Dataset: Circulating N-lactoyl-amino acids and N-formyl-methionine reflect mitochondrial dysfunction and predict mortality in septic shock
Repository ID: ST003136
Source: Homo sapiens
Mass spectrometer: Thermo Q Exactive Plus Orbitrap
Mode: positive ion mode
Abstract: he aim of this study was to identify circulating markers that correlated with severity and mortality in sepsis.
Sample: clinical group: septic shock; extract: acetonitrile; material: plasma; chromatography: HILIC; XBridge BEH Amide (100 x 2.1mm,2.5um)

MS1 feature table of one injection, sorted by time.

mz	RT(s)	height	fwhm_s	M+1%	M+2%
423.105	181	1.7e5	16	23	-
162.058	181	1.3e5	25	-	-
181.086	181	6.0e4	22	-	-
407.131	182	1.2e6	16	21	-
202.180	182	5.4e5	8	14	-
199.001	182	4.9e5	25	7	38
246.108	182	4.2e5	10	-	-
136.062	182	2.8e5	11	-	-
582.246	182	1.8e5	18	-	-
581.239	182	1.7e5	21	-	-
315.203	182	9.6e4	10	-	-
145.076	182	9.3e4	15	-	-
605.236	182	8.8e4	16	31	-
477.213	182	7.5e4	33	-	-
377.196	182	7.3e4	25	-	-
291.132	182	7.3e4	13	-	-
587.182	182	5.9e4	9	-	-
257.149	183	7.3e5	11	14	-
279.132	183	7.1e5	8	12	-
295.106	183	8.8e4	8	-	-
170.060	183	8.1e4	25	-	-
415.134	186	5.7e5	37	21	-
305.197	186	5.6e5	8	18	-
308.183	186	2.7e5	10	16	-
286.188	186	2.6e5	10	-	-
200.054	186	2.6e5	6	-	-
174.103	186	2.0e5	7	-	-
441.124	186	1.6e5	6	-	-
543.170	186	7.2e4	6	-	-
175.002	187	1.4e6	6	6	7
295.066	187	1.3e6	5	-	-
182.104	187	6.0e5	6	-	-
498.189	187	1.8e5	6	-	-
104.992	187	1.6e5	14	-	-
100.112	187	1.5e5	95	-	-
235.108	187	1.5e5	6	-	-
269.126	187	1.3e5	7	-	-
126.128	187	1.1e5	5	-	-
160.025	187	1.1e5	6	-	-
247.134	187	8.2e4	6	-	-
138.043	188	6.4e5	7	-	-
273.084	188	3.8e5	6	-	-
274.201	188	3.7e5	14	-	-
181.010	188	1.4e5	5	-	-
429.113	188	1.4e5	11	-	-
544.113	188	1.3e5	6	-	-
146.060	188	1.3e5	10	-	-
379.193	188	1.2e5	6	-	-
664.289	188	9.2e4	4	-	-
226.069	188	8.7e4	5	-	-
110.035	188	7.6e4	10	-	-
119.035	188	7.5e4	5	-	-
130.065	188	7.1e4	8	-	-
431.128	188	6.1e4	16	-	-
257.113	189	9.2e5	9	-	-
402.176	189	5.4e5	24	-	-
179.107	189	3.4e5	27	-	-
138.055	189	2.9e5	7	-	-
85.028	189	2.3e5	12	-	-
272.086	189	2.2e5	5	-	-
125.071	189	1.7e5	30	-	-
195.099	189	1.5e5	6	-	-
186.076	189	1.5e5	6	-	-
402.285	189	1.1e5	11	-	-
96.922	189	9.8e4	5	-	-
506.825	189	8.7e4	6	-	-
640.404	189	6.9e4	5	115	-
199.180	189	6.9e4	60	-	-
113.034	191	7.4e5	8	-	-
158.118	191	5.9e5	6	-	-
360.202	191	5.9e5	7	-	-
396.162	191	4.8e5	6	-	-
251.102	191	3.1e5	5	-	-
248.141	191	1.1e5	10	-	-
245.077	192	1.7e5	8	-	-
170.092	192	1.6e5	16	-	-
71.549	192	8.2e4	12	-	-
194.006	193	2.5e5	5	-	-
302.196	193	2.3e5	13	-	-
71.048	193	1.5e5	13	-	-
172.119	194	1.4e6	12	-	-
332.243	194	1.4e6	14	24	-
370.172	194	1.2e6	8	-	-
475.210	194	9.7e5	12	22	-
152.022	194	9.4e5	8	-	-
307.065	194	6.8e5	7	-	-
339.141	194	4.6e5	12	-	-
86.071	194	4.4e5	7	-	-
208.133	194	4.2e5	9	-	-
420.124	194	2.9e5	6	-	-
155.093	194	2.7e5	10	-	-
213.134	194	2.1e5	8	-	-
256.300	194	2.0e5	60	-	-
359.262	194	1.4e5	11	-	-
265.081	194	1.0e5	6	-	-
72.044	194	8.6e4	7	-	-
99.043	195	4.6e5	12	-	-
112.050	195	4.0e5	14	-	-
114.733	195	3.9e5	9	-	-
113.405	195	3.7e5	10	-	-
210.120	195	2.9e5	21	-	-
104.107	195	1.6e5	8	-	-
86.070	195	1.5e5	14	-	-
227.143	198	4.1e5	8	-	-
371.167	198	4.0e5	10	-	-
498.208	198	3.3e5	12	-	-
555.211	198	2.2e5	9	-	-
573.115	198	1.8e5	7	-	-
113.058	198	1.6e5	7	-	-
191.107	199	1.5e6	26	16	-
114.081	199	1.3e6	5	-	-
86.071	199	4.5e5	5	-	-
500.223	199	2.7e5	13	-	-
102.066	199	2.6e5	3	-	-
226.082	199	2.0e5	14	-	-
227.087	199	2.0e5	10	-	-
403.179	199	1.3e5	26	-	-
330.227	200	1.1e6	12	19	-
80.948	200	3.8e5	12	-	-
279.131	200	2.9e5	9	-	-
425.188	200	2.8e5	6	-	-
82.945	200	1.8e5	3	-	-
124.087	201	3.4e5	88	-	-
356.192	201	3.2e5	7	-	-
370.208	201	3.0e5	16	-	-
127.123	201	2.1e5	4	-	-
369.154	202	4.0e5	14	-	-
254.139	202	2.3e5	12	-	-
329.215	202	1.5e5	11	-	-
432.223	202	9.6e4	6	-	-
96.044	203	2.9e5	9	-	-
312.130	205	1.3e6	9	11	-
272.185	205	3.6e5	13	-	-
180.088	205	3.4e5	11	-	-
133.050	205	2.7e5	8	-	-
142.086	205	2.6e5	11	-	-
97.028	205	1.9e5	8	-	-
210.134	205	1.8e5	8	-	-
186.185	205	1.2e5	4	-	-
583.870	205	8.0e4	6	-	-
759.572	205	7.0e4	15	-	-
328.212	206	6.2e5	12	-	-
223.096	206	4.9e5	8	-	-
229.082	206	4.7e5	10	-	-
157.061	206	2.4e5	8	-	-
211.071	206	2.3e5	8	-	-
156.077	206	2.1e5	8	-	-
91.054	206	1.8e5	8	-	-
240.071	206	1.3e5	17	-	-
248.128	206	1.1e5	8	-	-
196.097	206	9.8e4	7	-	-
372.201	206	8.6e4	13	-	-
479.229	206	7.8e4	11	-	-
104.107	206	6.7e4	13	-	-
230.140	206	6.6e4	38	-	-
585.269	206	6.5e4	5	-	-
254.117	206	6.4e4	7	-	-
100.112	207	1.4e6	5	-	-
257.149	207	1.2e6	8	13	-
160.133	207	5.1e5	11	10	-
114.128	207	2.4e5	8	-	-
159.051	207	1.6e5	8	-	-
378.177	207	1.3e5	10	-	-
135.055	207	1.2e5	7	-	-
514.930	207	8.6e4	15	-	-
175.054	207	7.7e4	6	-	-
152.057	207	6.8e4	6	-	-
318.227	207	6.0e4	10	-	-
139.050	208	4.6e5	10	-	-
125.164	208	4.3e5	4	-	-
176.128	208	1.9e5	4	-	-
122.024	208	1.3e5	8	-	-
179.147	208	1.3e5	5	-	-
594.877	208	6.5e4	10	-	-
174.149	208	6.2e4	10	-	-
259.093	209	3.2e5	8	11	-
224.128	209	2.7e5	11	13	-
165.076	209	1.1e5	9	-	-
223.071	209	8.5e4	7	-	-
269.149	209	7.7e4	10	-	-
616.890	209	7.4e4	8	-	-
233.128	209	6.8e4	7	-	-
628.147	209	6.6e4	10	-	-
140.034	209	5.9e4	5	-	-
163.042	211	1.4e6	4	9	6
487.091	211	4.7e5	11	26	8
79.006	211	1.5e5	9	-	-
206.102	211	1.1e5	10	-	-
361.274	211	1.1e5	8	-	-
665.245	211	8.9e4	7	-	-
337.274	211	7.1e4	5	-	-
305.186	211	6.5e4	16	-	-
171.088	211	6.2e4	7	-	-
603.293	212	5.9e5	5	33	-
621.303	212	4.0e5	6	27	-
638.330	212	1.6e5	6	-	-
285.027	212	1.3e5	10	-	-
583.324	212	1.1e5	7	-	-
182.052	212	9.3e4	9	-	-
187.108	212	5.8e4	7	-	-
